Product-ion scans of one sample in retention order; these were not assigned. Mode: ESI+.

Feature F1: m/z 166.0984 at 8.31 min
	84.0453   14%
	84.0686   7%
	121.0980   5%
	124.0875   31%
	125.0939   5%
	152.9652   7%
	166.0968   100%

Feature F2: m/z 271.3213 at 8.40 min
	85.1016   35%
	99.1157   23%
	136.0802   24%
	147.0775   22%
	148.0864   35%
	217.0909   21%
	230.1314   20%
	233.2142   24%
	254.2502   28%
	271.3248   100%

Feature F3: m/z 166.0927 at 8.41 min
	83.0569   9%
	121.0724   10%
	124.0880   100%

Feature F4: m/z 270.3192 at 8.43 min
	85.1004   100%

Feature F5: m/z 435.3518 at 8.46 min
	85.1004   4%
	98.9836   100%
	99.9881   3%
	103.0730   2%
	113.1363   2%
	116.9925   22%
	123.1161   3%
	175.1450   3%
	194.9943   5%
	195.1191   2%
	203.1815   2%
	204.0641   3%
	213.0009   3%
	224.0721   2%
	229.0000   5%
	239.1481   3%
	317.2537   4%
	339.1879   3%
	408.3345   2%
	416.1425   4%
	433.2259   4%
	433.2976   6%

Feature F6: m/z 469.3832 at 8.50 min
	121.0953   3%
	147.1140   4%
	157.0899   4%
	171.1361   3%
	171.9686   3%
	214.2379   3%
	263.1169   3%
	270.3124   3%
	284.8111   4%
	299.2630   4%
	322.3079   2%
	328.7021   3%
	349.1917   4%
	421.3457   3%
	423.2622   6%
	423.2935   3%
	453.0239   4%
	466.5331   34%
	467.2086   2%
	467.2545   6%
	467.3368   15%
	467.5365   22%
	469.3877   100%

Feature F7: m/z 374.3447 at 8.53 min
	89.0587   8%
	150.0880   19%
	195.1166   7%
	203.8879   5%
	249.2539   9%
	289.1173   5%
	310.1078   5%
	331.1770   5%
	357.0582   6%
	372.7822   5%
	374.3401   100%

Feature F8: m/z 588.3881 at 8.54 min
	87.0426   6%
	97.0994   6%
	110.1041   4%
	115.1104   5%
	117.0892   11%
	121.1024   5%
	125.1256   4%
	130.0857   9%
	133.0841   8%
	137.1092   5%
	154.0163   4%
	157.1239   4%
	161.9637   6%
	175.1283   8%
	177.1071   5%
	199.1319   4%
	206.0175   5%
	218.1715   4%
	227.2007   81%
	228.2029   16%
	231.2010   4%
	246.1805   5%
	250.1841   5%
	255.2322   4%
	297.2947   5%
	307.3168   8%
	315.2455   5%
	334.9041   6%
	346.2403   7%
	406.3933   4%
	465.3401   6%
	501.2988   6%
	585.9074   15%
	586.0418   7%
	586.4267   9%
	588.3836   100%

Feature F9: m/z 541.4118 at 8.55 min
	87.0424   5%
	103.0766   4%
	111.1151   5%
	117.0857   6%
	125.1317   5%
	169.1211   4%
	177.1035   4%
	187.1375   4%
	227.1917   5%
	239.1430   4%
	259.1347   3%
	263.0889   3%
	264.2722   3%
	283.2765   7%
	287.0029   4%
	297.2499   6%
	298.2720   7%
	298.3055   4%
	300.2873   13%
	301.2957   3%
	302.0583   3%
	373.1014   3%
	375.1973   3%
	413.1715   5%
	436.3726   4%
	472.4976   4%
	475.2803   4%
	493.4181   4%
	538.3734   3%
	538.5540   3%
	538.8722   3%
	539.3950   3%
	539.4633   6%
	539.5154   4%
	541.4082   100%

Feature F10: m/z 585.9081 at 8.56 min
	81.0292   12%
	98.9797   9%
	101.0724   12%
	101.0958   8%
	115.1104   9%
	117.0535   17%
	117.0894   21%
	133.0775   11%
	156.1003   9%
	160.9353   9%
	169.0338   10%
	177.0489   10%
	199.1740   11%
	210.8111   13%
	227.2010   100%
	228.2084   22%
	233.1702   9%
	242.2340   10%
	251.1849   8%
	257.1002   10%
	261.2516   8%
	265.1661   12%
	271.2213   10%
	283.2652   18%
	309.3206   9%
	311.1963   11%
	345.3533   9%
	467.2778   12%
	530.8320   9%
	557.9888   8%
	577.4086   11%
	582.3525   10%
	582.8596   13%
	585.9063   61%

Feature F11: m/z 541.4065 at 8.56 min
	87.0438   24%
	88.0775   8%
	117.0889   27%
	123.1137   6%
	125.1334   11%
	164.9179   7%
	168.1693   7%
	200.9355   8%
	203.1213   21%
	215.1433   13%
	224.2340   7%
	225.0666   8%
	227.2034   16%
	236.2363   9%
	256.2333   6%
	261.1649   10%
	263.0830   7%
	268.1760   9%
	273.1864   7%
	282.2778   25%
	283.2808   8%
	284.2961   9%
	298.2609   8%
	300.2899   9%
	301.2783   6%
	304.9331   6%
	363.1816   14%
	373.1115   8%
	521.5086   8%
	522.2897   8%
	524.3389   11%
	538.4414   6%
	538.5052   11%
	539.4510   6%
	539.5400   6%
	541.4084   100%

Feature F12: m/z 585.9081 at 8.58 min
	81.0294   19%
	86.0604   21%
	99.0785   16%
	131.0935   19%
	175.1042   20%
	175.1324   33%
	199.1677   15%
	227.2011   100%
	229.2066   20%
	243.2094   19%
	244.1519   17%
	248.1559   28%
	279.1845   17%
	283.2568   22%
	301.1963   15%
	302.1913   14%
	329.1898   16%
	333.1816   17%
	394.9786   18%
	447.2820   18%
	463.2427   15%
	487.3179   18%
	496.5348   15%
	552.3265   20%
	558.0102   23%
	583.3934   38%
	584.3723   14%
	585.9135   48%

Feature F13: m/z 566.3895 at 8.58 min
	83.0860   12%
	89.0583   19%
	121.0956   9%
	133.0844   24%
	175.0941   19%
	177.1088   10%
	192.1829   11%
	199.1666   18%
	203.1410   9%
	206.8856   10%
	227.1998   100%
	228.1960   31%
	233.1592   12%
	247.2480   14%
	265.2516   31%
	282.2795   20%
	283.2662   21%
	284.2895   12%
	299.2296   8%
	300.2914   23%
	310.2817   11%
	310.3135   33%
	311.2914   10%
	319.1473   9%
	333.2694   12%
	335.2191   9%
	350.2402   11%
	359.2783   11%
	470.8297   11%
	536.3085   9%
	563.3677   10%
	564.3225   10%
	564.3834   12%
	564.5176   9%
	564.5885   9%
	564.6312   10%

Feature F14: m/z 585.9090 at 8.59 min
	87.0422   28%
	101.0966   23%
	111.1149   23%
	115.1098   38%
	117.0879   65%
	128.0682   23%
	128.8375   33%
	135.0652   25%
	145.0870   28%
	152.0665   23%
	171.1451   36%
	175.0961   28%
	175.1349   58%
	191.7977   33%
	200.0952   24%
	227.1998   100%
	228.2093   31%
	233.1678   43%
	273.1948   32%
	325.3220   26%
	407.3766   23%
	424.3055   23%
	429.3700   25%
	488.8032   23%
	525.1084   23%
	525.4167   25%
	558.0188   83%
	574.4007   27%
	578.7695   23%
	582.8746   59%
	583.4419   55%
	585.9027   96%

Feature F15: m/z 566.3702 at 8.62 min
	81.0675   3%
	87.0418   3%
	144.0734   3%
	155.1789   4%
	171.1352   4%
	181.1541   3%
	227.1990   18%
	228.1994   5%
	247.2357   3%
	249.2483   3%
	265.2524   10%
	266.2587   4%
	275.1870   3%
	279.1801   3%
	282.2765   8%
	283.2694   4%
	283.2915   3%
	298.2738   3%
	299.2992   3%
	300.2607   3%
	300.2863   3%
	310.3069   6%
	371.0598   3%
	381.2230   3%
	407.2957   3%
	529.5003   3%
	548.2889   2%
	550.5485   2%
	563.3212   2%
	563.3728   6%
	563.8885   5%
	564.3987   7%
	564.4808   3%
	564.5893   4%
	564.6240   3%
	566.3720   100%

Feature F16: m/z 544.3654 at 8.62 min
	81.0331   16%
	89.0609   7%
	117.0889   25%
	118.0989   8%
	175.1283   8%
	186.1190   10%
	206.8838   9%
	214.0975   9%
	227.2011   41%
	243.1545   6%
	248.1552   8%
	256.2668   7%
	262.1982   6%
	291.2241   5%
	301.0037   7%
	301.2664   9%
	310.1995   11%
	311.2892   6%
	324.2817   6%
	334.3342   6%
	397.2611   9%
	447.2957   7%
	494.0065   5%
	541.3989   8%
	541.4782   6%
	541.5461   8%
	544.3589   100%

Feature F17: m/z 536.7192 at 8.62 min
	85.1007   9%
	88.0501   10%
	115.0772   9%
	117.0871   27%
	142.0258   9%
	146.1148   35%
	166.1243   10%
	175.1310   21%
	186.1216   22%
	189.0347   13%
	195.7884   10%
	198.9095   13%
	204.1550   15%
	215.1135   11%
	215.1564   10%
	216.1462   12%
	221.1402   11%
	224.2400   12%
	233.1778   25%
	244.1697   16%
	253.2629   11%
	268.2974   11%
	281.2974   17%
	282.2809   100%
	283.2791   8%
	298.2722   9%
	300.0715   8%
	315.6880   17%
	339.3236   12%
	355.0635   12%
	356.0881   14%
	371.0991   17%
	371.2449   10%
	489.3818   9%
	533.5571   14%
	534.5694   28%

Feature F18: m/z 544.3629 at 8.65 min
	81.0285   6%
	98.9870   6%
	120.0819   7%
	133.0853   6%
	175.1362   6%
	198.1451   6%
	199.1640   7%
	202.1543   7%
	227.1997   9%
	244.1592   7%
	247.2214   7%
	254.2774   6%
	262.2510   9%
	267.1730   5%
	275.3135   6%
	279.2060   5%
	300.2834   7%
	309.3272   6%
	312.2960   8%
	322.8730   6%
	351.3050   8%
	359.1860   6%
	409.7736   6%
	476.9359   6%
	483.3423   8%
	508.5405   5%
	540.8964   6%
	541.3655   19%
	541.5398   16%
	541.8721   5%
	542.5333   7%
	544.3619   100%

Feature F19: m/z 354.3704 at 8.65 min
	96.0173   7%
	113.1310   6%
	121.1034   7%
	135.1165   5%
	263.1557   8%
	264.2764   7%
	284.2867   6%
	284.8215   5%
	285.3016   8%
	294.2511   6%
	314.2990   5%
	336.2834   7%
	352.2727   8%
	352.3646   6%
	352.7555   5%
	354.3692   100%

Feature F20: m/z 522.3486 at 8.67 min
	87.0452   8%
	98.9832   15%
	111.1300   10%
	123.1188   10%
	147.1158   7%
	177.1072   10%
	185.0572   9%
	190.9076   14%
	193.1537   7%
	203.1643   12%
	227.2051   7%
	255.2316   7%
	265.1568   5%
	281.0676   8%
	299.0622   9%
	325.9897   9%
	344.7563   6%
	370.3240   7%
	380.3458   5%
	450.8152   9%
	497.8270   6%
	502.3477   5%
	519.3861   5%
	520.2274   5%
	520.4254   8%
	520.4658   5%
	520.5920   9%
	522.3438   100%

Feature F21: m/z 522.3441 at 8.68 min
	117.0934   10%
	133.0846   9%
	149.1342   8%
	183.1483   9%
	188.0802   11%
	190.9004   18%
	227.0983   8%
	227.2003   25%
	282.2826   8%
	298.2065   7%
	300.0618   12%
	323.1159   8%
	333.1002   12%
	337.2299   9%
	373.1571   6%
	402.3813   9%
	426.1207   7%
	495.7867   10%
	495.8321   8%
	519.4791   10%
	519.5275   9%
	520.4160   11%
	520.5912   15%
	522.3462   100%

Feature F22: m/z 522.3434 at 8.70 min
	89.0599   23%
	228.2029   19%
	255.2299   11%
	267.1715   17%
	268.2580   14%
	290.8181   13%
	315.2371   15%
	324.2518   28%
	358.8169   19%
	380.0499   15%
	397.3863   13%
	441.7778   11%
	477.8171   13%
	498.9891   18%
	507.0034   22%
	507.3162   13%
	519.3629   15%
	519.4575   11%
	520.1793   13%
	520.4868   11%
	520.5905   24%
	522.3410   100%

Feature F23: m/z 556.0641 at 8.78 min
	81.0309   18%
	87.0454   22%
	90.9724   9%
	99.0781   18%
	117.0902   100%
	118.0975   10%
	137.1038   10%
	146.1075   11%
	175.1328   65%
	185.0786   11%
	186.1184   17%
	204.1527   20%
	215.1458   30%
	233.1729   29%
	244.1658   36%
	251.0371   10%
	255.2249   10%
	260.1958   15%
	261.1862   9%
	262.2332   10%
	280.2673   15%
	283.2643   12%
	284.2621   10%
	291.2131   16%
	314.2995   10%
	389.2460   13%
	407.2868   15%
	430.2720   10%
	518.1217   9%
	539.2640   12%
	552.5923   14%
	553.3521   20%
	553.4147   32%
	553.8580   11%
	554.4071   37%
	554.4804   9%

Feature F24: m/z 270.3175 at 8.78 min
	81.0682   7%
	85.1059   10%
	191.1756   6%
	255.1234   8%
	270.3154   100%

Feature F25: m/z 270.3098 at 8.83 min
	85.0769   100%
	96.0791   73%
	156.1737   78%
	187.0804   68%
	230.1386   57%

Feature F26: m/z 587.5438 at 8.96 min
	81.0306   89%
	117.0883   100%
	125.1317   38%
	143.0569   23%
	187.1235   29%
	214.1319   32%
	247.1738   26%
	254.9616   22%
	283.2657   30%
	391.2591   21%
	409.1731   22%
	429.2831   28%
	448.2714   25%
	475.1758   45%
	541.5438   22%
	549.3634   28%
	571.3229   25%
	584.3854   55%
	584.5611   36%
	585.5867   25%
	586.0341   31%

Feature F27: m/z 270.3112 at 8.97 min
	103.0110   4%
	103.9278   6%
	225.0052   4%
	228.2319   4%
	270.3139   100%

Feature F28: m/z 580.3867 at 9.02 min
	99.0836   10%
	117.0906   22%
	118.0952   9%
	148.0477   8%
	153.0004   8%
	188.1098   8%
	197.1295   11%
	198.9109   9%
	212.2101   11%
	223.1429   8%
	227.2074   13%
	255.2331   21%
	264.2728   10%
	267.1901   10%
	273.1824   19%
	280.2486   8%
	282.2798   36%
	283.2827   9%
	291.2743   9%
	299.3089   12%
	307.2564   9%
	310.3092   11%
	324.2883   17%
	325.2656   8%
	331.2067   11%
	371.2493   10%
	409.2457   10%
	429.2863   20%
	544.5223   8%
	554.8993   10%
	574.3968   9%
	577.4118   10%
	577.5399   8%
	580.3843   100%

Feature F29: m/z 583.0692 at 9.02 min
	113.1343   7%
	139.0722   7%
	175.1246   11%
	176.1411   7%
	186.1229   19%
	215.1466   24%
	227.1893   7%
	227.8066   9%
	263.0341   9%
	267.1762   8%
	281.2905   14%
	282.2827   18%
	283.2626   11%
	289.2133   6%
	302.2104   7%
	310.3076   18%
	312.2926   20%
	324.2876   7%
	341.1895   7%
	352.7235   9%
	409.2642   9%
	487.2886   7%
	505.3058   7%
	516.3540   7%
	567.6425   6%
	580.3877   100%
	580.5444   7%
	580.8997   53%
	581.2972   10%
	581.3918   26%
	581.4584   7%

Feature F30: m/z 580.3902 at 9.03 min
	117.0900   12%
	137.1047   6%
	215.1460   5%
	216.1190   5%
	225.0436   5%
	227.2036   7%
	233.1747   5%
	234.1142   4%
	240.8759   5%
	247.8362   6%
	255.2290   8%
	258.1609   5%
	272.2286   4%
	273.6939   4%
	280.2611   5%
	282.2824   19%
	302.2063   5%
	310.3157   13%
	311.3051   4%
	323.3010   8%
	324.2106   4%
	324.2893   9%
	341.3130   8%
	405.2375   4%
	447.2867   5%
	545.2231   4%
	563.5369   7%
	564.5638   8%
	577.3578   4%
	577.4151   6%
	578.4171   15%
	580.3838   100%

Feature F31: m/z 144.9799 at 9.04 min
	85.0402   5%
	103.9538   2%
	104.0452   21%
	121.9406   5%
	121.9659   100%
	131.9603   13%
	144.9816   23%

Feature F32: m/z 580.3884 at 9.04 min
	81.0302   3%
	117.0899   11%
	143.0833   3%
	175.1335   3%
	198.9102   6%
	215.1483   8%
	227.2001   9%
	228.8133   3%
	233.1770   3%
	255.2323   8%
	273.1834   4%
	280.2628   8%
	281.2981   3%
	282.2789   8%
	292.2219   4%
	298.8794   3%
	300.1832   3%
	313.2147   3%
	324.2964   4%
	331.2240   3%
	337.2437   5%
	341.3155   5%
	389.2458   5%
	408.2517   3%
	435.3712   3%
	446.5244   4%
	525.7708   4%
	577.9218   3%
	578.4108   8%
	580.3911   100%

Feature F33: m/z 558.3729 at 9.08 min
	87.0433   47%
	89.0592   13%
	98.9858   21%
	101.0593   24%
	115.0698   20%
	124.0896   28%
	125.0676   19%
	125.0847   30%
	126.0780   40%
	133.0865   21%
	137.1057   19%
	148.0458   22%
	256.2335   25%
	257.1738   28%
	265.2557   14%
	266.9374   12%
	286.0044   15%
	311.2937   15%
	319.2253   15%
	346.3443   16%
	356.0630   19%
	389.2329   15%
	408.3014   16%
	447.2730   16%
	457.2869   19%
	460.3164   22%
	487.3223   18%
	503.3341   19%
	504.3299   13%
	515.3152   37%
	539.5906   22%
	555.2880   15%
	555.3936   29%
	556.3663   35%
	556.5644   25%
	558.3731   100%

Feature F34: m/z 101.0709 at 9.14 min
	100.0363   6%
	100.0742   14%
	101.0693   100%

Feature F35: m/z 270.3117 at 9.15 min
	85.1020   2%
	99.1175   2%
	122.0884   2%
	127.1493   2%
	163.9423   2%
	223.1694   1%
	233.1148   2%
	254.2021   1%
	268.2622   1%
	270.3150   100%

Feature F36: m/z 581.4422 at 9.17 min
	98.9840   12%
	117.0959   7%
	119.0844   5%
	133.0845   6%
	145.1026   5%
	149.1314   6%
	153.1042   8%
	157.1188   5%
	198.9108   10%
	233.1754   6%
	242.8709   5%
	283.2779   9%
	295.1428   6%
	296.2397   6%
	299.3109   5%
	307.2202   7%
	308.2836   5%
	309.3291   12%
	310.3072   9%
	311.9414   5%
	323.3082   11%
	324.2921   12%
	325.3001   7%
	343.0092   6%
	350.1188   5%
	352.2992   5%
	371.2607   5%
	380.0845   7%
	520.5867   5%
	535.5194   5%
	562.5820   5%
	578.6407   7%
	579.2599   11%
	579.3954   6%
	579.5443   24%
	581.4435   100%

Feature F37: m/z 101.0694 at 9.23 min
	100.0702   12%
	101.0705   100%

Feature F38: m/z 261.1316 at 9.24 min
	90.9764   6%
	164.1057   5%
	181.1056   8%
	219.1713   6%
	221.1059   7%
	259.0740   5%
	259.2713   9%
	261.1314   100%

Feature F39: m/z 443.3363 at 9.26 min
	176.0513   5%
	213.1456   7%
	303.9644   9%
	304.3022   6%
	327.2152   6%
	394.3624   6%
	440.5186   7%
	441.1929   8%
	441.3613   7%
	443.3333   100%

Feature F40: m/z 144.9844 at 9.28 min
	103.9537   3%
	104.0427   4%
	121.9659   100%
	122.9588   2%
	123.9620   4%
	129.0252   2%
	131.9595   20%
	144.9811   24%

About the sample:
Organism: Homo sapiens
MS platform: maXis
Study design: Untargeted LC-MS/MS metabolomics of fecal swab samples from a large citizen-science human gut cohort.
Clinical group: healthy
Material: feces
Extract: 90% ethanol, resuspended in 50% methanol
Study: AmericanGut3K dataset
